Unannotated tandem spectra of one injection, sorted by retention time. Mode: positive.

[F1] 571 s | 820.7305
mz,intensity
806.5645,100
806.6928,43
762.5964,35
762.6576,34
820.7301,22
577.5150,17
575.5016,15
184.0726,9
747.4898,5
523.4675,5

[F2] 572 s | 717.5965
mz,intensity
149.0225,100
717.5967,57
391.2825,16
167.0325,12
279.1579,7
209.0799,4
191.0694,4
184.0719,2
121.0302,1
461.3625,1

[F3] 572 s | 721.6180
mz,intensity
717.5943,100
721.6211,18
149.0223,12
391.2816,10
59.0622,4
184.0738,4
209.0798,3
167.0317,3
461.3549,2
279.1583,2

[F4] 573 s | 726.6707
mz,intensity
717.5961,100
721.6201,35
726.6659,33
721.4785,10
391.2794,10
88.1126,6
453.3914,6
149.0226,4
279.1552,4
481.4260,4

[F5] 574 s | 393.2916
mz,intensity
149.0226,100
195.0148,65
150.0249,43
279.0902,34
195.0511,34
219.0559,31
177.0087,25
177.0417,24
219.0901,17
151.0257,17

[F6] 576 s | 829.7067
mz,intensity
819.6443,100
829.7061,41
769.6257,32
787.6004,25
808.5812,19
808.7161,13
787.6581,12
184.0720,9
577.5173,6
808.6407,5

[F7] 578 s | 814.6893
mz,intensity
814.6866,100
784.5795,29
764.6695,20
805.6955,19
575.4973,11
184.0723,9
493.4191,6
547.4679,6
491.4066,5
776.6714,5

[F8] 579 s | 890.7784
mz,intensity
890.7692,100
845.6586,69
591.4954,24
814.6843,18
617.5116,15
834.7244,13
577.5159,12
603.5300,10
873.7454,6
575.5014,6

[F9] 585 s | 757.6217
mz,intensity
740.6725,100
752.6735,73
495.4385,71
467.4058,53
523.4687,45
757.6277,35
479.4070,26
551.5002,17
577.5156,12
453.3920,10

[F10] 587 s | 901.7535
mz,intensity
897.6935,100
842.7209,22
901.7597,16
857.7259,16
547.4705,5
545.4551,4
825.6934,3
597.4886,3
571.4686,2
599.5018,2

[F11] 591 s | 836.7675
mz,intensity
836.7599,100
797.6592,60
809.6579,41
804.7018,34
88.1130,29
577.5164,23
549.4842,11
809.5844,7
551.5014,5
547.4693,5

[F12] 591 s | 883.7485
mz,intensity
868.7339,100
573.4838,39
883.7433,33
597.4831,25
571.4684,23
851.7064,20
575.5001,11
595.4683,9
547.4694,8
599.4987,5

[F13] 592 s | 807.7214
mz,intensity
758.5659,100
184.0730,40
807.7121,33
59.0623,10
492.3980,4
363.1712,1

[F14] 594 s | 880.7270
mz,intensity
873.6885,100
880.7285,43
876.7006,17
876.7935,11
862.7705,10
823.6658,3
559.4678,3
830.7153,3
798.6611,2
184.0712,2

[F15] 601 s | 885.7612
mz,intensity
885.7554,100
573.4852,58
599.5004,39
870.7473,35
575.5003,25
853.7208,16
597.4828,13
571.4684,10
59.0633,9
835.7090,2

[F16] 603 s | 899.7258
mz,intensity
894.7491,100
575.5009,27
573.4846,24
549.4846,21
621.4830,16
877.7220,13
599.4984,12
597.4830,11
623.4974,8
601.5107,6

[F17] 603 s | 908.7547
mz,intensity
899.7071,100
908.7615,18
894.7470,17
601.5068,3
575.4997,3
573.4846,2
602.5082,2
600.5018,2
621.4818,2
877.7178,2

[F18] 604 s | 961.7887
mz,intensity
950.7238,100
914.8049,32
961.7916,31
899.7032,22
935.7725,13
899.7751,7
908.7604,7
603.5281,7
59.0630,4
894.7481,2

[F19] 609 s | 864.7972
mz,intensity
858.7499,100
864.7909,62
561.4846,27
88.1135,21
563.4995,17
599.5012,16
577.5163,14
585.4820,11
841.7216,10
573.4852,10

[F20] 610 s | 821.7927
mz,intensity
548.4717,100
576.5031,86
524.4714,68
547.4688,59
550.4879,49
523.4689,48
522.4574,44
575.5005,42
521.4544,27
578.5194,27

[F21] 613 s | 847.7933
mz,intensity
574.4866,100
550.4861,93
576.5015,87
549.4835,66
573.4841,63
602.5188,55
548.4722,54
575.4987,53
830.7264,34
547.4691,32

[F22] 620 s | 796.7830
mz,intensity
523.4690,100
551.4998,92
495.4390,8
579.5327,4
239.2362,3
794.1852,2
521.7971,2
211.2052,2
524.9629,1

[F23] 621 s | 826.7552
mz,intensity
523.4697,100
551.4998,63
826.7640,54
796.7339,16
552.4954,12
553.4977,8
579.5270,6
526.4780,5
580.5258,5
525.4767,5

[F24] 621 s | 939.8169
mz,intensity
910.7812,100
939.8066,41
860.7652,29
589.5151,17
563.4987,14
892.8409,12
893.7536,7
587.4998,7
59.0620,6
561.4843,5

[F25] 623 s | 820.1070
mz,intensity
369.3500,100
662.5870,12
367.3334,10
547.4713,7
161.1339,7
135.1163,7
147.1154,5
217.1918,5
133.1141,4
189.1620,3

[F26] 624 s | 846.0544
mz,intensity
827.7064,100
825.7598,26
549.4818,12
551.4936,11
552.4962,7
577.5151,6
523.4692,6
550.4855,3
580.5267,3
525.4789,3

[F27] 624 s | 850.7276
mz,intensity
577.5066,100
576.5034,68
551.4934,62
575.4990,43
550.4886,40
552.5036,30
579.5220,29
553.5073,28
578.5188,27
549.4836,26

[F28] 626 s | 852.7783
mz,intensity
537.4850,100
810.7491,93
852.7796,59
369.3496,42
551.4984,38
523.4704,20
565.5132,17
688.5984,15
578.5126,12
810.5959,12

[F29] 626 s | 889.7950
mz,intensity
601.5152,100
575.4995,94
577.5153,90
889.7938,39
603.5278,11
857.7559,4
265.2510,4
263.2354,4
59.0630,3
313.2719,3

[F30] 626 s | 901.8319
mz,intensity
602.5194,100
601.5164,62
604.5347,59
603.5323,32
884.7745,24
628.5344,6
889.7921,5
575.5000,4
577.5164,4
578.5200,3

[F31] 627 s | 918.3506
mz,intensity
918.3445,100
613.8870,87
614.8956,24
612.8824,22
602.5190,4
901.7982,3
604.5338,3
915.4010,2
601.5155,2
615.8919,2

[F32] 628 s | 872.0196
mz,intensity
369.3505,100
147.1144,16
551.5027,15
161.1325,9
135.1150,7
203.1787,6
257.2239,6
575.5016,5
784.5727,5
259.2419,5

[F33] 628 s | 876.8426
mz,intensity
577.5088,100
603.5229,98
602.5195,79
576.5037,77
579.5220,71
578.5190,70
575.5003,27
859.7626,25
601.5168,21
605.5385,9

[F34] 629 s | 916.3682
mz,intensity
611.8766,100
612.8833,88
879.7358,48
613.8887,30
610.8700,7
614.8906,3
913.3988,2

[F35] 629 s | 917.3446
mz,intensity
917.3396,100
612.8821,75
613.8897,41
611.8767,10
614.8923,3

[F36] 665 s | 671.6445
mz,intensity
391.2831,100
149.0227,94
492.4048,82
371.3584,54
370.3536,49
372.3602,27
167.0313,23
279.1572,22
191.0703,16
209.0806,15

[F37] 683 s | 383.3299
mz,intensity
130.1578,100
149.0211,45
383.3271,33
81.0689,5
121.0296,5
191.0662,4
147.1156,3
88.1160,3
59.0613,2
117.0676,2

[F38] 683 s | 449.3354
mz,intensity
383.3288,100
59.0618,64
130.1558,48
149.0217,27
159.1110,5
123.1168,2
59.0846,1
135.1182,1

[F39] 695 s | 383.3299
mz,intensity
383.3301,100
279.0936,32
219.0566,12
237.0639,11
195.0173,11
149.0236,8
195.0529,7
177.0423,7
219.0892,6
237.1004,6

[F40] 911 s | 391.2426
mz,intensity
149.0234,100
167.0337,11
279.1583,6
71.0872,2
57.0724,1
113.1327,1
121.0283,1
191.0696,1
209.0802,1

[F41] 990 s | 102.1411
mz,intensity
60.0832,100
60.0469,92
58.0675,9
74.0976,4
57.0727,2

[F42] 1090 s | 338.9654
mz,intensity
195.0169,100
237.0625,77
338.9664,60
292.9817,53
279.1097,50
177.0052,41
219.0883,38
237.0280,38
253.0020,31
195.0519,30

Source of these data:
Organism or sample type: Homo sapiens
Study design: Human plasma lipidomics after dietary interventions: a saturated versus monounsaturated fat diet for 4 weeks, or overfeeding for 2 weeks. Runs are mostly individual plasma samples plus reference pooled samples.
Material: plasma
Data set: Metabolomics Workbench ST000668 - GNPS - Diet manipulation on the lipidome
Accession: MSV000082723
